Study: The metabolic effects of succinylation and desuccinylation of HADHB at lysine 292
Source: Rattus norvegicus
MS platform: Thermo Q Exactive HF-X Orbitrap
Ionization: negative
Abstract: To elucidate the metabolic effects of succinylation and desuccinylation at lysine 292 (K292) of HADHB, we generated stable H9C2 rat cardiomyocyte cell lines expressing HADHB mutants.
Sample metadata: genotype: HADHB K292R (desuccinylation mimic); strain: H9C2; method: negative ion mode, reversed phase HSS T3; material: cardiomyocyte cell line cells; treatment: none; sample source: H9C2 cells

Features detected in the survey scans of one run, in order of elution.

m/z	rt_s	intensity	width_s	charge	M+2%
218.093	116	8.7e5	5	-	-
298.930	116	7.2e5	22	-	-
301.070	116	4.8e5	5	-	-
163.075	116	4.6e5	10	-	-
420.145	116	4.2e5	6	-	-
187.000	117	5.7e5	36	-	-
463.997	117	4.6e5	7	-	-
141.029	117	4.4e5	20	-	-
305.022	118	1.2e6	23	-	-
198.975	118	5.4e5	21	-	-
195.810	118	5.0e5	19	-	-
143.020	118	4.5e5	19	-	-
257.238	118	5.8e5	6	-	-
153.022	118	5.3e5	13	-	-
172.097	118	4.9e5	16	-	-
282.456	118	4.8e5	7	-	-
97.065	118	4.8e5	12	-	-
170.045	118	4.2e5	15	-	-
259.130	119	6.1e5	8	-	-
179.013	119	4.2e5	10	-	-
96.975	120	1.5e6	22	-	-
137.072	120	9.5e5	10	-	-
165.031	120	7.6e5	12	-	-
240.081	120	6.3e5	13	-	-
136.051	120	5.1e5	10	-	-
308.957	121	2.8e6	61	-	-
144.102	121	1.1e6	8	-	-
232.064	121	6.9e5	16	-	-
495.101	121	5.0e5	8	-	-
278.058	121	2.7e6	10	-	-
218.127	121	1.5e6	8	-	-
405.165	121	1.1e6	5	-	-
436.038	121	1.0e6	8	-	-
545.980	121	5.9e5	5	-	-
428.025	121	5.0e5	10	-	-
352.064	122	1.4e6	10	-	-
154.086	122	9.1e5	10	-	-
281.099	122	8.6e5	8	-	-
355.083	122	6.4e5	7	-	-
336.017	122	5.2e5	6	-	-
330.116	122	5.1e5	9	-	-
149.023	122	4.9e5	13	-	-
458.019	123	1.3e6	8	-	-
382.108	123	8.8e5	11	-	-
686.137	123	6.1e5	6	-	-
318.028	123	6.0e5	7	-	-
420.066	123	5.9e5	9	-	-
388.500	123	5.6e5	6	-	-
146.081	124	5.2e6	8	1	-
437.213	124	2.9e6	6	1	-
459.195	124	1.7e6	6	-	-
398.017	124	6.5e5	6	-	-
160.892	124	6.5e5	22	-	-
303.082	124	6.4e5	21	-	-
155.034	124	5.3e5	52	-	-
153.055	124	5.0e5	19	-	-
396.021	124	1.4e6	10	-	-
334.020	124	8.2e5	9	-	-
358.065	124	5.1e5	3	-	-
213.185	124	4.8e5	10	-	-
449.208	124	4.6e5	4	-	-
234.158	124	4.2e5	13	-	-
524.929	125	1.2e6	27	-	-
240.084	125	8.3e5	8	-	-
197.807	125	5.6e5	19	-	-
503.959	125	4.3e5	14	-	-
377.032	126	4.9e5	9	-	-
207.050	126	4.7e5	7	-	-
162.048	126	4.4e5	12	-	-
253.092	126	4.2e5	7	-	-
595.890	127	4.8e5	6	-	-
234.976	127	6.1e5	21	-	-
336.033	127	4.4e5	7	-	-
297.443	128	3.6e6	115	-	-
332.844	128	4.6e5	7	-	-
171.027	129	1.7e6	26	-	-
245.114	129	8.3e5	9	-	-
376.047	129	6.6e5	5	-	-
403.554	129	5.5e5	15	-	-
170.045	129	5.2e5	11	-	-
109.028	129	5.1e5	9	-	-
535.080	129	5.0e5	9	-	-
163.039	129	4.9e5	13	-	-
514.212	130	9.2e5	6	-	-
83.024	131	5.4e6	5	-	-
176.038	131	1.6e6	13	-	-
390.133	131	1.3e6	10	-	-
119.946	131	8.1e5	90	-	-
155.045	131	7.9e5	13	-	-
714.296	131	7.6e5	5	-	-
282.251	131	7.6e5	128	-	-
82.029	131	6.1e5	9	-	-
214.883	131	5.0e5	12	-	-
79.956	131	4.8e5	25	-	-
197.049	132	3.6e6	17	1	-
180.015	132	2.3e6	9	-	-
132.048	133	1.3e6	8	-	-
372.119	133	1.2e6	13	-	-
324.030	133	6.2e5	6	-	-
410.074	133	5.8e5	10	-	-
348.074	133	5.1e5	7	-	-
194.037	133	5.2e5	10	-	-
386.032	134	1.6e6	10	-	-
482.960	134	1.2e6	25	-	-
164.123	134	9.9e5	7	-	-
448.031	134	9.5e5	8	-	-
224.108	134	9.2e5	6	-	-
201.076	134	7.9e5	18	-	-
282.047	134	7.6e5	19	-	-
121.081	135	5.8e6	6	1	-
230.095	135	1.8e6	9	-	-
497.173	135	1.6e6	5	-	-
320.127	135	9.9e5	7	-	-
80.964	135	9.7e5	13	-	-
768.015	135	8.6e5	4	-	-
305.085	135	7.9e5	6	-	-
383.505	135	7.1e5	7	-	-
327.066	135	6.1e5	5	-	-
344.045	135	5.8e5	6	-	-
223.102	135	5.7e5	6	-	-
304.101	135	5.3e5	4	-	-
119.068	135	4.6e5	3	-	-
146.090	136	2.8e6	5	-	-
438.209	136	1.6e6	5	-	-
665.285	136	1.3e6	4	-	-
416.229	136	1.3e6	4	-	-
147.096	136	1.2e6	5	-	-
265.066	136	1.1e6	5	-	-
289.109	136	8.2e5	9	-	-
227.140	136	7.7e5	13	-	-
315.096	136	7.5e5	5	-	-
162.107	136	6.5e5	7	-	-
243.083	136	6.4e5	6	-	-
160.061	136	4.4e5	13	-	-
301.058	136	6.0e6	6	1	-
239.059	136	4.6e6	8	1	35
142.065	136	2.2e6	5	-	-
492.142	136	1.7e6	4	-	-
554.144	136	1.3e6	5	-	-
433.177	136	9.5e5	4	-	-
206.101	136	7.2e5	5	-	-
660.257	136	7.1e5	3	-	-
261.961	136	6.2e5	25	-	-
426.053	136	6.2e5	9	-	-
429.156	137	3.9e6	4	1	-
106.040	137	3.2e6	19	-	-
407.175	137	2.4e6	4	-	-
225.063	137	1.5e6	10	-	-
219.076	137	1.2e6	6	-	-
516.189	137	6.6e5	8	-	-
240.103	137	6.5e5	4	-	-
119.038	137	6.3e5	12	-	-
110.035	137	6.1e5	66	-	-
392.147	137	5.8e5	4	-	-
380.997	138	8.9e5	8	-	-
94.029	138	6.5e5	62	-	-
426.102	138	6.1e5	6	-	-
149.076	138	5.9e5	6	-	-
109.028	138	5.2e5	9	-	-
424.102	139	1.5e6	7	-	-
402.122	139	7.4e5	7	-	-
399.235	139	7.2e5	4	-	-
85.003	139	5.7e5	13	-	-
367.087	139	5.2e5	4	-	-
221.024	139	5.1e5	13	-	-
94.980	139	4.7e5	14	-	-
83.024	139	4.6e6	6	-	-
174.022	139	2.2e6	10	-	-
576.906	139	6.9e5	7	-	-
99.019	139	6.2e5	38	-	-
227.103	139	5.8e5	7	-	-
154.050	139	5.1e5	90	-	-
229.154	140	1.9e6	6	-	-
430.071	140	5.2e5	4	-	-
408.089	141	3.1e6	7	1	-
362.039	141	8.5e5	6	-	-
162.055	142	3.0e6	6	-	-
429.133	142	2.0e6	5	-	-
298.006	142	1.7e6	7	-	-
407.152	142	8.2e5	4	-	-
431.131	142	6.6e5	7	-	-
378.465	142	5.5e5	4	-	-
399.993	142	5.2e5	4	-	-
158.938	142	4.9e5	31	-	-
317.992	142	5.5e6	5	1	37
296.008	142	5.0e6	5	-	-
181.005	142	5.0e6	5	-	-
234.008	142	4.9e6	5	1	66
174.059	142	4.0e6	4	1	-
145.050	142	3.9e6	41	-	-
419.052	142	3.7e6	4	1	72
183.003	142	1.8e6	7	-	-
397.072	142	1.5e6	4	-	-
294.018	142	6.6e5	4	-	-
108.019	142	4.5e5	5	-	-
271.448	142	4.3e5	7	-	-
392.120	143	1.9e6	14	-	-
310.045	143	9.4e5	5	-	-
177.040	143	9.0e5	37	-	-
259.985	143	8.6e5	5	-	-
350.077	143	7.5e5	5	-	-
87.011	143	5.4e5	30	-	-
281.112	143	4.9e5	4	-	-
136.099	143	4.9e5	6	-	-
301.009	144	5.2e5	6	-	-
199.058	144	4.7e5	7	-	-
259.130	145	2.8e6	11	-	-
535.084	145	1.6e6	24	-	-
96.976	145	1.1e6	13	-	-
535.872	145	9.1e5	13	-	-
118.058	145	7.5e5	15	-	-
448.004	145	5.8e5	50	-	-
156.894	145	4.5e5	14	-	-
93.033	145	4.4e5	16	-	-
199.097	145	4.3e5	11	-	-
271.939	145	2.2e6	50	-	-
503.692	145	1.4e6	6	-	-
319.096	145	8.7e5	10	-	-
154.918	145	7.2e5	30	-	-
279.027	145	4.6e5	4	-	-
129.043	146	2.4e6	9	-	-
565.050	146	1.0e6	7	-	-
282.966	146	9.6e5	13	-	-
127.050	146	8.3e5	44	-	-
128.671	146	6.9e5	16	-	-
464.162	146	6.9e5	4	-	-
129.440	146	6.2e5	17	-	-
162.048	146	5.1e5	35	-	-
143.034	147	1.9e6	281	-	-
217.064	147	1.2e6	7	-	-
85.065	147	1.1e6	17	-	-
200.039	147	5.8e5	5	-	-
129.148	147	5.5e5	3	-	-
170.901	147	4.9e5	16	-	-
129.064	148	3.5e6	7	-	-
899.375	148	2.2e6	6	1	-
240.977	148	1.6e6	26	-	-
535.585	148	8.9e5	16	-	-
123.008	148	8.3e5	82	-	-
297.944	148	6.7e5	58	-	-
618.922	148	6.2e5	35	-	-
728.154	148	6.2e5	8	-	-
227.030	148	5.4e5	4	-	-
170.044	148	5.0e5	11	-	-
460.174	148	9.1e5	5	-	-
462.114	148	9.1e5	6	-	-
261.961	148	6.5e5	23	-	-
440.131	149	3.6e6	6	1	-
223.018	149	2.5e6	69	-	-
178.963	149	5.9e5	25	-	-
506.189	149	5.7e5	4	-	-
160.892	149	5.6e5	58	-	-
156.029	149	4.5e5	13	-	-
219.562	150	4.7e6	6	2	-
190.053	150	1.8e6	11	-	-
383.052	150	1.5e6	18	-	-
507.156	150	8.3e5	7	-	-
88.011	150	8.1e5	41	-	-
370.580	150	6.7e5	7	-	-
108.901	150	6.5e5	26	-	-
146.965	150	6.2e5	13	-	-
202.996	151	2.4e6	7	-	-
204.993	151	1.1e6	6	-	-
228.041	151	9.0e5	8	-	-
158.126	151	5.5e5	19	-	-
198.975	151	5.2e5	11	-	-
148.043	151	5.0e5	10	-	-
253.092	151	4.6e5	10	-	-
179.013	151	4.6e5	41	-	-
210.910	151	4.4e5	7	-	-
149.009	151	2.3e6	7	-	-
168.018	151	1.8e6	8	-	-
169.016	151	1.4e6	8	-	-
150.988	151	9.7e5	5	-	-
410.563	151	6.9e5	28	-	-
229.037	151	5.1e5	6	-	-
152.002	151	4.3e5	9	-	-
158.081	152	2.1e6	16	-	-
316.421	152	8.6e5	5	-	-
96.962	152	7.6e5	31	-	-
171.011	152	7.0e5	4	-	-
140.034	152	6.1e5	39	-	-
130.081	152	4.8e5	5	-	-
309.458	152	4.7e5	6	-	-
96.977	153	7.7e5	13	-	-
405.214	153	7.5e5	5	-	-
383.550	153	6.5e5	25	-	-
305.068	153	5.9e5	3	-	-
187.000	153	4.3e5	5	-	-
171.027	154	1.7e6	103	-	-
83.049	154	9.0e5	8	-	-
293.113	154	8.9e5	9	-	-
240.484	154	6.3e5	13	-	-
338.988	154	4.6e5	6	-	-
536.085	154	4.1e5	8	-	-
160.841	154	2.7e6	69	-	-
127.039	154	2.6e6	23	-	-
252.087	154	8.6e5	8	-	-
205.053	154	7.8e5	11	-	-
327.934	154	6.9e5	17	-	-
144.074	154	4.5e5	6	-	-
504.945	155	4.8e5	5	-	-
382.550	156	4.1e6	28	-	-
784.145	156	1.8e6	7	1	-
305.022	156	9.2e5	41	-	-
302.533	156	8.8e5	7	-	-
241.070	156	6.3e5	18	-	-
272.441	156	5.8e5	5	-	-
162.838	157	2.6e6	65	-	-
249.014	157	2.4e6	8	-	-
391.570	157	1.2e6	9	-	-
212.886	157	9.3e5	32	-	-
191.055	157	7.0e5	110	-	-
214.883	157	6.9e5	29	-	-
331.019	157	6.3e5	30	-	-
209.989	157	5.9e5	9	-	-
196.060	157	4.6e5	21	-	-
138.134	157	4.5e5	23	-	-
101.060	157	5.7e6	9	-	-
187.014	157	3.3e6	8	-	-
189.011	157	1.2e6	8	-	-
241.216	157	1.1e6	136	-	-
576.914	157	6.4e5	7	-	-
281.101	157	4.8e5	5	-	-
116.971	158	5.7e6	103	-	-
85.028	158	1.2e6	84	-	-
111.044	158	1.1e6	9	-	-
164.835	158	1.0e6	60	-	-
236.931	158	6.6e5	27	-	-
782.133	158	6.2e5	11	-	-
130.064	158	5.6e5	11	-	-
199.804	158	5.0e5	17	-	-
607.294	159	2.3e6	4	-	-
153.022	159	8.6e5	11	-	-
187.061	159	7.3e5	46	-	-
227.030	159	5.3e5	7	-	-
434.131	160	2.7e6	9	1	-
390.562	160	1.8e6	10	2	-
426.144	160	1.2e6	4	-	-
197.808	160	8.6e5	19	-	-
316.421	160	4.9e5	19	-	-
296.082	160	5.5e6	5	1	-
394.057	160	1.5e6	5	-	-
273.055	160	1.1e6	5	-	-
359.077	160	6.7e5	6	-	-
613.258	160	5.3e5	5	-	-
254.959	160	4.5e5	15	-	-
577.279	161	3.6e6	5	1	-
137.034	161	9.9e5	124	-	-
485.167	161	7.5e5	5	2	-
100.003	161	5.2e5	29	-	-
83.024	162	4.5e6	9	-	-
106.040	162	3.2e6	4	-	-
124.039	162	1.8e6	55	-	-
129.066	162	1.5e6	4	-	-
122.024	162	1.2e6	170	-	-
386.113	162	7.9e5	5	-	-
282.956	162	6.3e5	7	-	-
124.051	162	5.0e5	19	-	-
100.039	162	4.7e5	56	-	-
118.968	163	2.2e6	102	-	-
260.976	163	1.3e6	54	-	-
404.556	163	7.8e5	15	-	-
576.906	163	6.1e5	5	-	-
182.045	163	4.8e5	14	-	-
298.930	163	4.7e5	32	-	-
283.954	163	4.6e5	11	-	-
143.020	163	4.9e5	44	-	-
576.914	164	7.5e5	12	-	-
188.092	165	1.3e6	8	-	-
219.107	165	1.2e6	6	-	-
171.012	165	8.9e5	10	-	-
218.103	166	1.7e6	14	-	-
138.055	166	1.6e6	8	-	-
771.317	166	3.0e6	7	1	13
385.154	166	1.4e6	7	2	-
454.572	166	1.2e6	20	-	-
793.299	166	5.6e5	5	-	-
403.555	167	5.6e6	21	2	-
296.951	167	5.2e5	14	-	-
422.106	167	5.0e5	11	-	-
860.397	168	1.4e6	5	1	-
305.068	168	5.0e5	13	-	-
273.127	169	1.0e6	6	-	-
638.422	169	9.3e5	5	-	-
82.029	169	5.9e5	31	-	-
490.234	169	4.9e5	4	-	-
106.040	169	4.1e6	4	-	-
109.039	169	2.3e6	4	-	-
422.159	169	8.8e5	15	-	-
158.126	169	6.1e5	65	-	-
184.885	169	4.7e5	32	-	-
595.890	169	4.2e5	23	-	-
239.077	170	4.2e6	282	-	-
152.002	170	5.1e5	43	-	-
240.484	170	5.0e5	14	-	-
126.018	171	4.3e5	44	-	-
196.010	172	1.4e6	8	-	-
847.936	172	1.0e6	4	2	-
657.281	172	5.7e5	5	-	-
